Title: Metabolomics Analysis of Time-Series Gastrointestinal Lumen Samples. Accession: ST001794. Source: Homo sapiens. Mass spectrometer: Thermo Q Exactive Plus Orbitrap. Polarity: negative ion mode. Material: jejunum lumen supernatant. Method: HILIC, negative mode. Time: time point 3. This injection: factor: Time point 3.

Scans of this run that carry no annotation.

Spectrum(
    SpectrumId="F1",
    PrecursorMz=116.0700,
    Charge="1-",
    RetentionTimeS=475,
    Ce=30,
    mz=[65.0502, 89.0130, 116.0699],
    h=[151, 261, 999]
)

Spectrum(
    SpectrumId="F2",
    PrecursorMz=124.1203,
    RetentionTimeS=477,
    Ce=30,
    mz=[53.9151, 67.0228, 69.2726, 76.5936, 80.4005, 82.5668, 95.5399, 119.2911, 124.1202],
    h=[111, 117, 122, 110, 103, 114, 113, 124, 999]
)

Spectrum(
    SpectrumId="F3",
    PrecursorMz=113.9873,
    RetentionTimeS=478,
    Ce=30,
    mz=[61.4436, 111.9015],
    h=[999, 855]
)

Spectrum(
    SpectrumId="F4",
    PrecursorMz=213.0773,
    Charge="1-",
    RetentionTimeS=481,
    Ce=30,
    mz=[63.9611, 64.9687, 147.0986, 149.1154, 195.8293, 197.9903, 213.0771],
    h=[57, 125, 57, 94, 17, 27, 999]
)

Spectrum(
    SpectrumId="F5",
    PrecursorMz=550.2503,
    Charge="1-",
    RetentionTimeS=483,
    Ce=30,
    mz=[127.0501, 128.0337, 130.0855, 145.0604, 184.0724, 197.1288, 241.1183, 293.6813, 550.2532],
    h=[24, 999, 95, 210, 24, 186, 445, 23, 249]
)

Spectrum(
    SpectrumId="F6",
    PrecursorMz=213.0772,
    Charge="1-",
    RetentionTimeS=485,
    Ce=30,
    mz=[63.9608, 64.9687, 93.0525, 102.1271, 147.0991, 149.1152, 197.9923, 213.0769],
    h=[66, 172, 27, 16, 28, 105, 17, 999]
)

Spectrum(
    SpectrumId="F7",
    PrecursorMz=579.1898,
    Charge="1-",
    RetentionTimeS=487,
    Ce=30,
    mz=[220.1083, 309.1558, 407.2043, 409.2191, 439.2301, 441.1909, 471.2036, 501.2113, 535.2496, 579.1870],
    h=[174, 279, 345, 999, 355, 513, 327, 200, 177, 574]
)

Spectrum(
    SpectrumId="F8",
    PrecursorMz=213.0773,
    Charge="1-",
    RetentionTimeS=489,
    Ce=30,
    mz=[63.9607, 64.9687, 147.1001, 149.1154, 213.0769],
    h=[23, 136, 49, 108, 999]
)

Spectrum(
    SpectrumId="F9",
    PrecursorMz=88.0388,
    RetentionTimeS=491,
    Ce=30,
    mz=[53.7353, 56.6165, 58.1857, 64.8263, 73.2367, 88.0388],
    h=[41, 37, 47, 46, 37, 999]
)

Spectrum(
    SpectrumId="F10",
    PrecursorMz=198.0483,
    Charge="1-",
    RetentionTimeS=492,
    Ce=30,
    mz=[88.0388, 130.0606, 156.0260],
    h=[999, 247, 22]
)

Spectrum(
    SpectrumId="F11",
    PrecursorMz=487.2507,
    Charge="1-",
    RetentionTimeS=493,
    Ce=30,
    mz=[88.0388, 159.0761, 169.0709, 170.0550, 187.0822, 329.1823, 409.1714, 426.1980, 443.2245, 487.2508],
    h=[399, 105, 122, 107, 253, 90, 298, 234, 999, 299]
)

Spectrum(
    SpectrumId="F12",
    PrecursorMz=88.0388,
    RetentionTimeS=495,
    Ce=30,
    mz=[50.1311, 72.0305, 88.0388],
    h=[94, 92, 999]
)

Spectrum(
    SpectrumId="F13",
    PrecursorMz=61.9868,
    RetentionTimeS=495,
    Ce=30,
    mz=[51.9800, 61.9868],
    h=[6, 999]
)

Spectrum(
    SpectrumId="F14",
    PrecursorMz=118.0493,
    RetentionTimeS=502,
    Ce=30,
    mz=[58.0730, 72.0076, 74.0232, 85.0950, 118.0487],
    h=[64, 373, 999, 65, 147]
)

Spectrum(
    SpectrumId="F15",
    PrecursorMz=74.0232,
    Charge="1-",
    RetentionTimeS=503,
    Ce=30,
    mz=[52.6306, 74.0232],
    h=[31, 999]
)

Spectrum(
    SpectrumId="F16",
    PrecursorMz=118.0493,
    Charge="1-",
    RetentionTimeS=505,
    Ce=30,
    mz=[72.0075, 74.0231, 118.0495],
    h=[391, 999, 165]
)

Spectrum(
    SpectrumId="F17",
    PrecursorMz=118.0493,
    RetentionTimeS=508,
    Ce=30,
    mz=[72.0076, 74.0232, 83.9000, 113.0609, 118.0498],
    h=[429, 999, 44, 39, 198]
)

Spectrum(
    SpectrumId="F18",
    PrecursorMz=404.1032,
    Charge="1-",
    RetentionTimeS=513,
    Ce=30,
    mz=[61.9868],
    h=[999]
)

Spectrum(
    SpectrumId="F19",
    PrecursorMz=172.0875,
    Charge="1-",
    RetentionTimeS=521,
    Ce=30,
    mz=[53.0498, 63.9610, 77.9749, 79.9556, 104.0639, 124.0833, 172.0879],
    h=[110, 789, 778, 999, 507, 142, 889]
)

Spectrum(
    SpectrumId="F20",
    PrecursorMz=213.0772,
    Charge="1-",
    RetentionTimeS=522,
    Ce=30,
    mz=[63.9610, 64.9686, 93.0525, 127.0500, 142.0040, 145.0601, 147.0995, 149.1152, 198.1441, 213.0771],
    h=[49, 120, 21, 18, 24, 187, 50, 92, 66, 999]
)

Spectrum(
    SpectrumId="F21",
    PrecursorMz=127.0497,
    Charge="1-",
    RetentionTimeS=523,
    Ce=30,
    mz=[73.4857, 97.4927, 109.0399, 116.4121, 127.0496],
    h=[71, 77, 127, 68, 999]
)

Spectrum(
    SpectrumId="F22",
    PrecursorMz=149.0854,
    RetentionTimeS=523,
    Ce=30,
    mz=[60.5522, 60.9085, 62.3420, 63.1020, 102.4119, 105.7782, 107.6840, 119.2915, 123.2277, 149.0862],
    h=[759, 582, 575, 617, 712, 617, 562, 725, 662, 999]
)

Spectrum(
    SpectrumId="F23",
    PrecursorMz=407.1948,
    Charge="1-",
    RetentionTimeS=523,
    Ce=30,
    mz=[131.0751, 132.0817, 150.0917],
    h=[52, 26, 999]
)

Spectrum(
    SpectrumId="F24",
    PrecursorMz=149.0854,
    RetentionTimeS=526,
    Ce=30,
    mz=[55.2764, 84.6122, 127.7893, 135.0187],
    h=[895, 877, 999, 907]
)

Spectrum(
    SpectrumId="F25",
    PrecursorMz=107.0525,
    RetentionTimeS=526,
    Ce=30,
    mz=[73.0138, 75.0294, 107.0526],
    h=[473, 999, 361]
)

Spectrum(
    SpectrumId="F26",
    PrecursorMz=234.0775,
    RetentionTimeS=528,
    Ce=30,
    mz=[72.0076, 73.0140, 74.0233, 75.0296, 99.9244, 101.9226, 104.0337, 107.0526, 234.0774],
    h=[22, 22, 50, 26, 21, 30, 960, 999, 177]
)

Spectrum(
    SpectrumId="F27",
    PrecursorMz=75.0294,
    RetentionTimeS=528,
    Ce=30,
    mz=[74.5316, 75.0070, 75.0294],
    h=[55, 297, 999]
)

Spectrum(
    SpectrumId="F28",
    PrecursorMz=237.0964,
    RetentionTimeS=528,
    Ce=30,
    mz=[73.0136, 75.0294, 107.0525, 237.0963],
    h=[21, 24, 999, 101]
)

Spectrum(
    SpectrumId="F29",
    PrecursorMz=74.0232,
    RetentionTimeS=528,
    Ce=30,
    mz=[52.8497, 54.9824, 56.0203, 56.4404, 74.0232],
    h=[75, 66, 61, 60, 999]
)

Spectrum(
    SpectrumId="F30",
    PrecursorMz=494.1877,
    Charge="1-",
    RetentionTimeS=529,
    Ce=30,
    mz=[96.0074, 127.0498, 128.0337, 164.0705, 200.0669, 224.0681, 275.1026, 293.1136, 366.0967, 494.1884],
    h=[263, 432, 732, 88, 144, 86, 999, 39, 31, 287]
)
